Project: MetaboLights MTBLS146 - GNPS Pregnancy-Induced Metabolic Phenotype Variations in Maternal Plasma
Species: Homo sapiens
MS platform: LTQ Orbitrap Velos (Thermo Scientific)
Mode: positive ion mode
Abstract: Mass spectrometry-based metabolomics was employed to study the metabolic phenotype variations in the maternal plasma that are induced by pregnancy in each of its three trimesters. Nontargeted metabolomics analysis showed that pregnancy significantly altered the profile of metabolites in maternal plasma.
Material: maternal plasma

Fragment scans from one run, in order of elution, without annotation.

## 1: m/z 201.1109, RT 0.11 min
m/z (Th), rel_int
101.132, 49
111.066, 261
129.095, 1000
147.114, 80
155.117, 36
165.136, 23
169.016, 176
173.151, 49
183.133, 938

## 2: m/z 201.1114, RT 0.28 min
m/z (Th), rel_int
101.140, 40
111.102, 297
129.110, 1000
147.085, 71
155.026, 29
157.102, 25
165.173, 25
169.052, 200
173.082, 47
183.121, 949

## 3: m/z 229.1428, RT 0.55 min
m/z (Th), rel_int
101.137, 23
111.123, 67
129.103, 376
141.090, 48
147.072, 410
183.073, 23
193.128, 105
197.000, 32
211.152, 1000

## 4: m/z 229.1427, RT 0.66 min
m/z (Th), rel_int
101.125, 33
111.106, 68
129.103, 384
141.148, 42
147.094, 439
183.143, 21
193.140, 119
197.073, 35
211.177, 1000

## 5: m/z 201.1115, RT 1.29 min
m/z (Th), rel_int
101.135, 34
111.121, 308
129.104, 1000
147.104, 76
153.164, 23
155.067, 30
169.019, 164
173.065, 38
183.113, 987

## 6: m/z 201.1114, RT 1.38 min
m/z (Th), rel_int
111.078, 275
129.059, 1000
147.076, 74
153.086, 22
155.042, 28
157.059, 23
168.995, 172
173.036, 36
183.075, 910

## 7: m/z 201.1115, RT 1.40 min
m/z (Th), rel_int
111.098, 316
129.084, 959
147.068, 67
153.181, 21
155.132, 35
169.057, 169
173.062, 36
183.116, 1000

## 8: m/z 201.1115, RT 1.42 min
m/z (Th), rel_int
101.108, 40
111.084, 288
129.070, 948
147.058, 67
155.017, 71
156.961, 28
165.172, 28
168.979, 185
171.092, 22
173.061, 39
183.103, 1000

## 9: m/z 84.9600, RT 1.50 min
m/z (Th), rel_int
57.115, 1000
59.204, 51
67.100, 200
73.074, 129

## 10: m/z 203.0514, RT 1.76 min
m/z (Th), rel_int
80.998, 213
82.928, 228
129.105, 70
135.142, 25
143.003, 1000
145.135, 28
185.015, 143

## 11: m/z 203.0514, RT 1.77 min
m/z (Th), rel_int
81.025, 413
83.015, 369
108.074, 28
112.151, 61
113.086, 71
143.069, 1000
159.208, 42
165.189, 48
170.999, 38
185.134, 586
186.077, 36

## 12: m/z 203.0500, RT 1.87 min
m/z (Th), rel_int
113.036, 78
143.049, 1000
146.155, 85
185.074, 255

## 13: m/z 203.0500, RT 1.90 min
m/z (Th), rel_int
83.113, 104
91.037, 21
113.087, 34
130.175, 130
143.142, 1000
144.175, 57
160.174, 64
174.997, 39
185.087, 703
186.009, 126

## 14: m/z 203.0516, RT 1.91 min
m/z (Th), rel_int
113.089, 56
132.085, 55
143.083, 1000
147.141, 59
158.153, 366
159.152, 247
160.153, 63
185.014, 697

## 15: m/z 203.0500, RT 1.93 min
m/z (Th), rel_int
81.071, 28
83.092, 26
88.124, 1000
113.132, 52
121.002, 55
133.163, 458
143.022, 697
172.117, 844
185.017, 283
186.085, 124

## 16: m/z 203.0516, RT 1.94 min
m/z (Th), rel_int
115.119, 343
116.096, 484
143.045, 87
158.172, 592
172.093, 1000
175.123, 30
185.055, 131

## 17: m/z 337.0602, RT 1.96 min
m/z (Th), rel_int
132.058, 85
138.063, 64
146.076, 45
175.067, 255
203.096, 1000
204.022, 776
217.095, 611
221.099, 113
233.080, 220
247.082, 894
275.094, 66
279.112, 638
291.138, 132
293.141, 94

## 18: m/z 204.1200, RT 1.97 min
m/z (Th), rel_int
60.098, 162
85.038, 1000
144.153, 60
145.057, 841

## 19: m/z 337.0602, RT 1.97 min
m/z (Th), rel_int
132.051, 80
138.108, 70
146.086, 52
175.096, 243
203.117, 1000
204.049, 752
217.080, 643
221.118, 121
233.098, 196
247.128, 949
275.144, 61
279.152, 655
291.166, 132
293.159, 116

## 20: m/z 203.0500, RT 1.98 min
m/z (Th), rel_int
70.073, 89
83.065, 52
100.048, 588
115.134, 194
116.101, 351
126.113, 144
133.170, 430
143.112, 520
158.190, 303
172.212, 1000
175.114, 74
185.101, 479
186.062, 101
188.119, 38

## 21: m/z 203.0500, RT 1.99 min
m/z (Th), rel_int
100.099, 734
114.107, 39
115.108, 191
126.164, 257
131.062, 91
133.146, 529
143.080, 765
146.094, 34
158.138, 477
159.107, 38
172.112, 1000
175.119, 96
185.127, 506
186.148, 96

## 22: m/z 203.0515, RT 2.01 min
m/z (Th), rel_int
70.972, 126
80.954, 69
100.096, 303
114.090, 136
115.120, 85
116.080, 541
125.168, 458
126.153, 200
142.934, 1000
158.170, 317
172.058, 897
175.098, 102
185.105, 809
186.231, 274

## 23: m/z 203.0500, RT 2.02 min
m/z (Th), rel_int
81.034, 25
83.111, 69
100.098, 275
105.135, 29
126.148, 204
133.103, 203
135.002, 33
143.020, 1000
158.192, 269
158.995, 41
164.988, 40
172.051, 542
185.118, 694
189.216, 61

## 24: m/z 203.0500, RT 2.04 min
m/z (Th), rel_int
113.150, 99
125.169, 68
133.153, 477
143.057, 1000
144.995, 39
156.991, 68
158.144, 595
159.013, 68
160.165, 32
164.950, 79
172.151, 593
173.004, 44
174.916, 28
185.071, 807

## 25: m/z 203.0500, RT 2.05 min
m/z (Th), rel_int
73.097, 32
113.142, 107
115.123, 31
126.169, 195
133.132, 213
143.100, 1000
159.072, 61
160.187, 114
161.171, 40
170.118, 63
172.149, 747
175.127, 200
185.110, 530
187.884, 44

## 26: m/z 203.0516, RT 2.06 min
m/z (Th), rel_int
86.029, 51
112.022, 30
113.081, 83
116.154, 256
129.082, 35
143.101, 836
143.829, 25
145.975, 26
158.085, 349
172.150, 661
185.074, 1000
186.141, 95

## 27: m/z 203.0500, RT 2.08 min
m/z (Th), rel_int
83.095, 55
100.120, 220
116.145, 269
125.149, 76
126.170, 56
131.114, 41
133.137, 106
143.120, 903
158.151, 485
159.093, 48
160.172, 57
172.162, 487
175.176, 57
185.102, 1000

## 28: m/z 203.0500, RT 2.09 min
m/z (Th), rel_int
114.094, 55
116.150, 391
125.155, 305
126.139, 72
132.122, 188
133.121, 681
143.070, 1000
150.144, 49
158.140, 406
159.121, 247
172.194, 772
175.194, 66
185.060, 950
186.079, 73

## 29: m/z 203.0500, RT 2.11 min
m/z (Th), rel_int
83.073, 144
95.033, 50
100.101, 538
115.154, 143
116.063, 297
133.116, 258
143.122, 1000
157.107, 46
158.183, 550
175.066, 75
185.142, 899
186.116, 66
188.132, 124
194.124, 88

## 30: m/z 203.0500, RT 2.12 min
m/z (Th), rel_int
71.015, 26
83.114, 45
112.147, 32
116.078, 606
126.171, 122
143.078, 688
147.129, 65
158.193, 506
159.046, 51
172.157, 988
175.211, 25
185.111, 1000
186.122, 78
